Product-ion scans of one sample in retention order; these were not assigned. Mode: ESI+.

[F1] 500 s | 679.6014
strong (>30%): 677.489 544.075 407.203 377.217 278.277 227.118 226.941 221.989 217.081 215.130

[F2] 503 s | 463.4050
strong (>30%): 461.001 401.235 398.835 393.196 382.304 354.244 298.154 243.939 228.145 226.948

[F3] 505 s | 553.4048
strong (>30%): 551.638 551.351
medium (5-30%): 551.833 482.500 461.270 414.284 330.916 296.918 241.860 199.063

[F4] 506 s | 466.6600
strong (>30%): 464.291 463.268 448.728 447.511 434.255 393.172 283.168 222.111 217.116 198.936

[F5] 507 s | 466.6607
strong (>30%): 464.763 464.279 463.772 463.301 421.892 337.196 308.068 264.958 242.282 217.121

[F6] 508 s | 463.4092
strong (>30%): 460.271 399.208 307.866 258.913 245.117 242.287 228.198 226.944 205.124 152.075

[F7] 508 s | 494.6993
strong (>30%): 492.313 489.809 463.268 452.365 414.252 398.100 362.925 288.920 269.234 243.286

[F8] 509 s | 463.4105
strong (>30%): 460.792 456.127 444.230 394.211 351.205 311.114 270.321 256.967 162.074 151.076

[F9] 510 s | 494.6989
strong (>30%): 492.318 458.813 437.184 378.896 337.113 298.213 270.316 242.286 179.144 175.106

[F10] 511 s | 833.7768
strong (>30%): 335.219
medium (5-30%): 749.779 521.310 450.277 354.262 336.218 288.923 271.121 226.950 166.926

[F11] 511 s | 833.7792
strong (>30%): 335.219
medium (5-30%): 339.220 338.392 337.223 336.222 335.674 226.945
weak (<5%): 681.872 329.849 158.966

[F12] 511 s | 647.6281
strong (>30%): 335.218
medium (5-30%): 572.131 547.286 503.306 468.038 448.944 336.220 307.827 255.190 244.887

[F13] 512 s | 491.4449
strong (>30%): 489.306 454.802 424.902 413.277 288.920 268.304 226.953 187.095 158.968 140.955

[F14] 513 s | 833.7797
strong (>30%): 335.218
medium (5-30%): 696.844 523.612 424.905 353.012 337.229 336.228 288.919 226.949 175.058

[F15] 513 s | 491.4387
strong (>30%): 489.340 489.294 479.833 467.096 431.192 359.887 336.229 288.920 226.941 173.016

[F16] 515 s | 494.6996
strong (>30%): 492.252 435.778 351.205 339.227 288.967 242.281 220.936 210.110 182.097 158.963

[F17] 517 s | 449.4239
strong (>30%): 447.282 431.267 419.241 380.017 363.202 335.923 324.254 306.761 176.116 166.081

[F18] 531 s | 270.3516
strong (>30%): 227.178 209.108 52.994

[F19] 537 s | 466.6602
strong (>30%): 464.299 446.082 430.783 430.292 424.164 420.215 242.284 214.256 179.072 157.067

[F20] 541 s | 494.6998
strong (>30%): 492.535 455.010 433.029 362.913 358.993 294.968 288.921 273.170 215.141 213.112

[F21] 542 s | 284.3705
strong (>30%): 217.098 185.883 166.070 165.167 159.151 141.965 133.099 132.114 107.080 95.084

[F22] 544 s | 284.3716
strong (>30%): 253.151 240.140 186.198 183.218 144.954 143.110 135.115 130.120 102.090 97.059

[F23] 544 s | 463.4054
strong (>30%): 461.246 394.203 274.780 259.935 242.284 226.956 191.106 149.096 144.088 95.082

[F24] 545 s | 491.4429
strong (>30%): 489.312 459.405 447.276 431.286 430.284 354.697 331.365 288.921 287.963 270.306

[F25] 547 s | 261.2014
strong (>30%): 259.281 259.130 259.081 202.098 177.161 105.987

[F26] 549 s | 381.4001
strong (>30%): 381.395 379.211 342.213 301.130 253.990 242.926 239.234 226.946 162.016 109.100

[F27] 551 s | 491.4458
strong (>30%): 432.300 431.290 423.339 270.311
medium (5-30%): 455.122 395.737 365.168 288.927 245.098 218.914

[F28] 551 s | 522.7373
strong (>30%): 520.753 519.428 481.919 453.208 366.790 363.922 353.259 320.853 270.314 184.900

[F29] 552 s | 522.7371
strong (>30%): 520.576 411.866 288.922 271.311 270.316 262.228 251.172 243.118 222.974 184.889

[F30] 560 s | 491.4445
strong (>30%): 489.404 446.262 408.971 352.930 311.293 288.918 270.311 263.124 242.285 146.062

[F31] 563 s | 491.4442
strong (>30%): 489.361 489.325 488.771 480.880 448.291 447.283 354.685 270.312 242.289 232.123

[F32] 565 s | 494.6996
strong (>30%): 457.139 444.654 424.890 362.924 318.799 310.852 271.318 242.283 226.952 158.965

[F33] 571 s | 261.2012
strong (>30%): 242.186 188.066 176.050 132.994

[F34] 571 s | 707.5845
strong (>30%): 705.505 468.828 414.869 411.148 401.845 364.937 362.936 341.250 301.034 229.129

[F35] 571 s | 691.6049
strong (>30%): 624.086 563.238 486.935 417.186 325.068 295.857 283.966 262.915 226.953 128.949

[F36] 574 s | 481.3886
strong (>30%): 449.354 447.243 439.279 343.906 337.855 323.219 283.175 242.985 235.244 204.109

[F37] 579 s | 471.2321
strong (>30%): 286.034 172.116
medium (5-30%): 469.292 468.541 467.537 288.032 243.970 174.107 173.145 116.049

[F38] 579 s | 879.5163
strong (>30%): 473.105 471.106
medium (5-30%): 475.101 474.106 472.109 471.161 268.023 265.957 226.957 172.116

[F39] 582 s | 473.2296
strong (>30%): 471.105 172.115
medium (5-30%): 471.292 471.214 303.064 296.052 255.954 133.088 128.144 116.050

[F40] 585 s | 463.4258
strong (>30%): 461.400 423.313 419.282 417.499 333.212 300.996 242.283 239.145 177.089 150.129

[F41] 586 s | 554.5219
strong (>30%): 552.354 551.353
medium (5-30%): 551.898 543.382 422.887 395.216 353.918 334.197 226.948 210.027

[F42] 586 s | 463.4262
strong (>30%): 461.156 448.944 393.214 373.232 363.099 327.080 317.032 271.158 230.112 175.061

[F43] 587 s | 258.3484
strong (>30%): 256.300 256.262 233.091 191.063 185.011 172.096 164.102

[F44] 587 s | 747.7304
strong (>30%): 711.383 710.383 709.379
medium (5-30%): 712.405 693.359 683.437 466.530 456.846 329.181 200.952

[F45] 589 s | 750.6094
strong (>30%): 712.380 711.382 709.380
medium (5-30%): 747.514 710.382 695.358 693.336 302.147 276.098 226.952

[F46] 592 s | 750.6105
strong (>30%): 711.380 710.381 709.379
medium (5-30%): 747.539 713.414 712.376 387.214 380.198 366.904 158.964

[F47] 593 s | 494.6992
strong (>30%): 492.349
medium (5-30%): 492.549 492.291 362.927 270.308 242.284 226.948 219.117 162.051 158.962

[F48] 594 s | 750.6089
strong (>30%): 712.385 711.378 710.381 709.381
medium (5-30%): 748.530 713.385 695.341 693.339 343.909 232.884

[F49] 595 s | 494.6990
strong (>30%): 492.345
medium (5-30%): 492.544 491.302 491.254 270.326 242.280 226.949 218.117 189.164 158.966

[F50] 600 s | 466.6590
strong (>30%): 464.781 464.313 464.275 463.778 428.296 425.226 370.181 300.985 265.963 124.079

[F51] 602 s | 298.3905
strong (>30%): 295.149 283.168 283.034 253.878 239.231 229.168 200.193 184.889

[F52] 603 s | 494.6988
strong (>30%): 492.795 492.550 430.918 305.821 294.949 270.323 247.203 242.281 226.948 175.148

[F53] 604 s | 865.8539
strong (>30%): 862.568 732.864 660.789 639.415 352.105 320.873 306.895 268.967 226.951 158.968

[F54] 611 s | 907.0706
strong (>30%): 522.596 226.949
medium (5-30%): 904.576 903.581 854.295 770.849 702.868 634.891 498.899 362.927

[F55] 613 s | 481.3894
strong (>30%): 414.271 413.266
medium (5-30%): 479.372 479.334 448.253 416.264 415.272 323.230 210.971 189.016

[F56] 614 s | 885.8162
strong (>30%): 495.568 495.297 494.563 413.263
medium (5-30%): 815.517 522.595 498.395 497.404 496.572 226.950

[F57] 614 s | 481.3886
strong (>30%): 414.267 413.266
medium (5-30%): 479.234 478.240 342.269 331.992 311.220 301.140 197.972 111.113

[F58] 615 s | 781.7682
strong (>30%): 413.265 391.281
medium (5-30%): 778.577 414.266 392.284 226.949
weak (<5%): 779.583 415.266 302.144 279.154

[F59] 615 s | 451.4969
strong (>30%): 413.264
medium (5-30%): 414.267 391.283 386.937 360.292 270.326 256.263 213.089 210.119 195.122

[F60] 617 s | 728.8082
strong (>30%): 391.280
medium (5-30%): 392.286 360.319
weak (<5%): 686.433 592.818 524.875 393.287 361.209 279.158 158.957

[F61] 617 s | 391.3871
strong (>30%): 389.259 389.181 286.321 285.137 279.155 252.875 167.032 150.029 149.023 129.984

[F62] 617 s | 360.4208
strong (>30%): 358.359 357.264 343.208 294.936 226.953 209.036 204.953 158.963 112.956
medium (5-30%): 344.200

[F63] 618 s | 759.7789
strong (>30%): 391.279
medium (5-30%): 756.458 755.471 689.519 556.853 393.285 392.281 279.174 226.952 129.988

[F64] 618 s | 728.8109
strong (>30%): 391.279
medium (5-30%): 685.420 524.824 392.281 360.325 320.861 279.153 243.938 226.959 163.105

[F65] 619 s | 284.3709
strong (>30%): 282.269 266.281 262.245 243.892 230.874 155.178 141.956 125.128 95.084 72.082

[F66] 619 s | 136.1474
strong (>30%): 121.088
medium (5-30%): 134.088 134.054 122.091 120.079 107.065 105.055 98.091 92.900 72.929

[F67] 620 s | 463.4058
strong (>30%): 460.301 452.286 428.248 419.917 394.223 363.847 329.235 270.329 232.126 226.952

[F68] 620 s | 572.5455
strong (>30%): 569.434 569.319 460.271 400.249 348.138 288.127 266.138 248.125 202.122 193.120

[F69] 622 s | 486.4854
strong (>30%): 483.273 470.690 442.295 375.229 374.223 319.136 264.919 263.109 129.984 107.965

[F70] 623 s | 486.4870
strong (>30%): 484.307 484.274 483.309 475.886 414.764 374.229 318.739 262.105 254.153 210.137

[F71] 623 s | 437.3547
strong (>30%): 434.289 395.972 375.292 320.867 301.169 301.000 300.972 274.184 193.167 184.895

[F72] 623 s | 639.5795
strong (>30%): 572.388 256.259 226.946 173.077 158.964
medium (5-30%): 619.904 417.300 284.272 219.185 84.955

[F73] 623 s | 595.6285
strong (>30%): 586.847 553.384 551.439 525.286 459.432 456.839 289.096 269.258 200.949 130.161

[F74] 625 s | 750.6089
strong (>30%): 711.380 710.385 709.382
medium (5-30%): 712.382 693.348
weak (<5%): 713.390 696.353 695.351 694.349 226.951

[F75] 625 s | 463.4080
strong (>30%): 432.239 431.351 427.290 424.005 259.090 240.126 188.104 181.121 176.105 142.077

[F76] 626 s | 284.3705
strong (>30%): 275.745 247.732 222.863 217.110 215.083 196.107 123.144

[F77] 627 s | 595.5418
strong (>30%): 593.355 525.289 506.285 457.843 447.008 435.232 392.973 308.884 272.116 252.881

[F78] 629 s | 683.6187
strong (>30%): 681.478 681.382 637.477 615.917 401.949 275.130 271.083 226.951 213.133 167.976

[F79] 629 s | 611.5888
strong (>30%): 609.451 609.390 608.743 510.850 256.257 256.225 254.289 226.952 215.153 173.074

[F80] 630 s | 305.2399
strong (>30%): 303.140 303.108 265.166 260.890 250.187 239.154 212.234 151.103 145.861 129.986

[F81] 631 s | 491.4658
strong (>30%): 488.834 473.336 451.245 424.899 396.479 290.977 270.318 242.285 232.129 158.971

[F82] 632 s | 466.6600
strong (>30%): 464.309 463.176 439.151 428.957 427.280 363.343 265.964 226.954 209.094 172.126

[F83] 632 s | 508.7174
strong (>30%): 506.536 506.312 499.872 443.309 441.291 425.158 337.132 318.778 270.314 158.969

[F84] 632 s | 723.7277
strong (>30%): 451.274 450.273
medium (5-30%): 721.525 685.438 375.940 362.931 320.867 243.946 226.951 199.078

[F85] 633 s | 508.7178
strong (>30%): 499.374 472.104 441.287 306.898 243.122 226.951 185.878 183.213 167.162 97.115

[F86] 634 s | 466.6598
strong (>30%): 464.521 464.291 464.275 463.778 463.281 427.276 307.867 265.959
medium (5-30%): 187.000 112.049

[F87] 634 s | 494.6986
strong (>30%): 492.551 294.935 226.950
medium (5-30%): 494.694 492.810 491.318 457.129 455.308 270.316 158.962

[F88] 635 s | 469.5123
strong (>30%): 467.540 466.775 466.533 466.492 427.287 314.003 265.949 226.952 201.872 200.946

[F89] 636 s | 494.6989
strong (>30%): 492.545 458.260 455.125 371.240 362.921 346.757 288.925 242.284 226.950
medium (5-30%): 472.225

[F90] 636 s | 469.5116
strong (>30%): 466.532
medium (5-30%): 467.541 467.340 466.849 427.302 427.271 333.169 198.996 172.112 116.049

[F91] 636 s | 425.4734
strong (>30%): 423.260 396.931 374.834 347.224 330.884 286.817 267.306 229.268 137.014

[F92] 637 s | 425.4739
strong (>30%): 406.413 384.962 322.707 282.275 256.967 251.201 234.104 230.755 191.101 189.126

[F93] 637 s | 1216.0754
strong (>30%): 1082.839 991.782 927.628 719.823 566.893 465.219 430.917 265.976 226.953 158.961

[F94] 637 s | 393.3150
strong (>30%): 391.320 391.276 377.232 353.304 326.062 325.053 167.036 158.964 150.026 149.021

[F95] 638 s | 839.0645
strong (>30%): 702.858 226.952
medium (5-30%): 771.484 699.964 621.285 566.884 498.898 430.910 425.361 424.489

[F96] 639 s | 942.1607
strong (>30%): 523.599 522.594
medium (5-30%): 770.823 531.932 524.600 522.452 401.940 265.960 226.948 158.964

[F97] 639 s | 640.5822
strong (>30%): 638.606 555.238 554.811 465.326 372.282 265.959 238.248 226.956 219.173 109.118

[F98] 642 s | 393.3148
strong (>30%): 391.306 391.247 391.197 343.209 229.075 226.951 158.962 149.024 120.989

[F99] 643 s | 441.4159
strong (>30%): 439.238 438.234 371.156 362.342 321.744 315.156 239.928 219.136 213.098 100.922

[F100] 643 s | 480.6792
strong (>30%): 442.301 441.297
medium (5-30%): 478.520 477.233 443.309 441.054 415.210 412.943 327.012 127.153

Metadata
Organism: Cyanobacteria
Acquired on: maXis
Preparation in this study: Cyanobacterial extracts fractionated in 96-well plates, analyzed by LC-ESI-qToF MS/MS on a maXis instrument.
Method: LC-ESI-qToF MS/MS, maXis
Project: Cyanobacteria
Repository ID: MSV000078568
